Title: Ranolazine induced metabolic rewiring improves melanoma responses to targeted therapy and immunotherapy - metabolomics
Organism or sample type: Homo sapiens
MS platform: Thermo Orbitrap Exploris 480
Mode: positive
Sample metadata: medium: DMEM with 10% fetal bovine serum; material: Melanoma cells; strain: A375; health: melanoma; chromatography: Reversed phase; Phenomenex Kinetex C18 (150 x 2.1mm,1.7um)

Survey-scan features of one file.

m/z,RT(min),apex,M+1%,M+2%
89.507,0.32,4.1e6,-,-
98.512,0.34,4.3e6,-,-
81.521,0.34,1.8e6,-,-
98.512,0.42,3.7e6,-,-
158.961,0.47,1.5e6,-,-
89.507,0.48,2.9e6,-,-
89.507,0.54,3.1e6,-,-
81.521,0.54,1.7e6,-,-
159.113,0.57,1.5e6,-,-
98.512,0.57,2.9e6,-,-
73.532,0.57,1.7e6,-,-
158.003,0.58,2.4e6,-,-
94.045,0.58,3.4e6,-,-
74.531,0.59,1.0e6,-,-
74.032,0.59,9.3e5,-,-
82.537,0.60,1.3e7,1,-
94.045,0.60,4.2e6,1,-
151.035,0.60,2.5e6,4,15
83.536,0.60,2.1e6,-,-
83.038,0.60,1.7e6,-,-
96.553,0.60,1.3e6,-,-
71.029,0.60,1.2e6,-,-
73.532,0.60,7.9e6,-,-
146.165,0.62,2.2e6,8,-
272.944,0.62,1.4e6,10,16
340.932,0.62,9.0e5,11,15
90.977,0.62,2.3e7,-,-
242.925,0.62,5.1e6,6,10
906.826,0.63,6.2e6,15,4
668.870,0.63,5.7e6,9,-
600.883,0.63,3.8e6,-,-
974.814,0.63,2.0e6,-,-
812.832,0.63,1.4e6,23,-
737.359,0.63,1.3e6,54,-
805.346,0.63,1.1e6,57,-
365.193,0.63,1.1e6,20,-
430.914,0.63,2.5e7,7,2
362.926,0.63,2.5e7,6,2
498.901,0.63,1.8e7,8,3
702.864,0.63,1.7e7,11,3
634.876,0.63,1.7e7,12,4
566.889,0.63,1.6e7,8,3
770.851,0.63,1.3e7,13,3
294.939,0.63,1.2e7,5,2
838.838,0.63,1.1e7,14,4
425.215,0.63,9.6e6,22,3
736.857,0.63,6.1e6,12,-
804.845,0.63,4.3e6,15,-
194.115,0.63,3.2e6,10,-
872.832,0.63,3.1e6,-,-
378.900,0.63,2.6e6,-,-
710.851,0.63,2.3e6,23,-
676.857,0.63,2.2e6,15,-
744.844,0.63,2.0e6,16,-
203.223,0.63,1.9e6,-,-
778.838,0.63,1.9e6,16,-
940.820,0.63,1.8e6,22,-
703.365,0.63,1.7e6,108,-
642.863,0.63,1.6e6,17,-
669.372,0.63,1.6e6,-,-
718.838,0.63,1.5e6,-,-
180.099,0.63,1.4e6,9,-
650.850,0.63,1.4e6,11,-
582.863,0.63,1.4e6,9,-
786.825,0.63,1.4e6,16,-
771.353,0.63,1.3e6,121,-
635.378,0.63,1.3e6,-,-
846.825,0.63,1.2e6,27,-
175.119,0.63,1.2e6,-,-
839.340,0.63,1.0e6,146,-
873.334,0.63,9.8e5,-,-
78.096,0.63,9.2e5,-,-
70.542,0.63,9.2e5,-,-
226.951,0.64,1.0e8,3,1
90.977,0.64,3.7e7,1,-
158.964,0.64,2.4e7,2,1
242.925,0.64,7.5e6,4,7
446.888,0.64,2.6e6,7,6
514.875,0.64,1.8e6,-,-
310.913,0.64,1.5e6,-,-
232.917,0.64,9.1e6,-,-
300.905,0.64,8.4e6,-,-
436.880,0.64,6.8e6,-,-
322.887,0.64,5.8e6,-,-
504.867,0.64,5.4e6,-,-
368.892,0.64,4.5e6,-,-
254.899,0.64,3.6e6,-,-
352.876,0.64,9.0e5,-,-
164.930,0.65,1.9e7,-,-
80.948,0.65,7.9e6,-,-
420.885,0.65,6.5e6,-,-
556.860,0.65,3.0e6,-,-
219.083,0.65,1.3e6,-,-
216.923,0.65,3.2e7,2,32
342.869,0.65,4.4e6,-,-
280.092,0.65,3.4e6,-,-
232.897,0.65,2.9e6,-,-
290.876,0.65,2.3e6,-,-
148.935,0.65,1.9e6,-,-
244.871,0.65,1.7e6,-,-
302.829,0.65,1.4e6,-,-
441.189,0.65,1.2e6,17,-
234.894,0.65,9.7e5,-,-
208.891,0.66,6.1e6,-,-
264.853,0.66,4.5e6,-,-
266.850,0.66,4.3e6,-,-
324.808,0.66,3.3e6,-,-
382.767,0.66,2.7e6,-,-
322.811,0.66,2.3e6,-,-
384.764,0.66,1.9e6,-,-
380.770,0.66,1.8e6,-,-
206.055,0.66,1.7e6,-,-
440.725,0.66,1.7e6,-,-
326.805,0.66,1.5e6,-,-
222.868,0.66,1.4e6,-,-
188.176,0.66,1.4e6,-,-
442.723,0.66,1.3e6,-,-
268.847,0.66,1.3e6,-,-
224.865,0.66,1.0e6,-,-
164.930,0.66,1.9e7,-,-
82.945,0.66,1.1e7,-,-
256.821,0.66,8.6e6,-,-
280.847,0.66,5.1e6,-,-
198.862,0.66,4.5e6,-,-
138.907,0.66,4.3e6,-,-
258.818,0.66,4.2e6,-,-
196.865,0.66,3.9e6,-,-
96.922,0.66,3.9e6,-,-
282.844,0.66,3.2e6,-,-
338.806,0.66,3.2e6,-,-
340.803,0.66,3.0e6,-,-
140.904,0.66,2.9e6,-,-
398.762,0.66,2.7e6,-,-
456.720,0.66,2.5e6,-,-
224.886,0.66,2.2e6,-,-
396.765,0.66,2.0e6,-,-
454.723,0.66,1.7e6,-,-
458.717,0.66,1.6e6,-,-
376.732,0.66,1.5e6,-,-
200.859,0.66,1.4e6,-,-
272.795,0.66,1.3e6,-,-
400.759,0.66,1.3e6,-,-
572.638,0.66,1.3e6,-,-
516.676,0.66,1.2e6,-,-
574.635,0.66,1.1e6,-,-
296.821,0.66,1.0e6,-,-
238.863,0.66,1.0e6,-,-
498.684,0.66,9.5e5,-,-
512.682,0.66,9.3e5,-,-
330.753,0.66,9.2e5,-,-
222.889,0.66,7.1e6,-,-
254.824,0.66,6.3e6,-,-
314.779,0.66,4.7e6,-,-
265.112,0.66,4.2e6,14,4
372.738,0.66,4.0e6,-,-
316.776,0.66,3.2e6,-,-
430.697,0.66,3.0e6,-,-
374.735,0.66,3.0e6,-,-
312.782,0.66,2.9e6,-,-
432.694,0.66,2.9e6,-,-
180.904,0.66,2.6e6,-,-
370.741,0.66,2.0e6,-,-
488.655,0.66,1.8e6,-,-
490.652,0.66,1.8e6,-,-
258.865,0.66,1.7e6,-,-
514.679,0.66,1.5e6,-,-
428.700,0.66,1.4e6,-,-
434.691,0.66,1.4e6,-,-
548.611,0.66,1.2e6,-,-
492.650,0.66,1.1e6,-,-
260.862,0.66,1.1e6,-,-
388.712,0.66,9.7e5,-,-
318.774,0.66,9.6e5,-,-
546.614,0.66,9.5e5,-,-
606.570,0.66,9.4e5,-,-
104.107,0.67,2.7e7,5,-
80.948,0.67,2.4e7,-,-
184.073,0.67,2.9e6,-,-
98.984,0.67,1.6e7,-,-
82.945,0.67,5.8e6,-,-
148.060,0.67,3.2e6,5,-
192.024,0.67,1.2e6,-,-
162.112,0.67,1.1e6,-,-
132.077,0.68,1.9e7,4,-
116.071,0.69,6.9e6,-,-
308.091,0.70,2.1e7,10,4
330.073,0.70,8.6e6,11,-
136.062,0.70,6.5e6,-,-
118.086,0.70,6.3e6,5,-
352.055,0.70,4.9e6,-,-
148.043,0.70,3.3e6,-,-
374.037,0.70,2.8e6,-,-
182.081,0.70,2.6e6,-,-
204.123,0.70,1.1e6,-,-
170.081,0.70,1.1e6,-,-
431.996,0.70,1.0e6,-,-
113.116,0.70,9.7e5,-,-
450.032,0.70,9.6e5,-,-
142.948,0.70,9.8e6,-,-
132.102,0.70,6.6e6,6,-
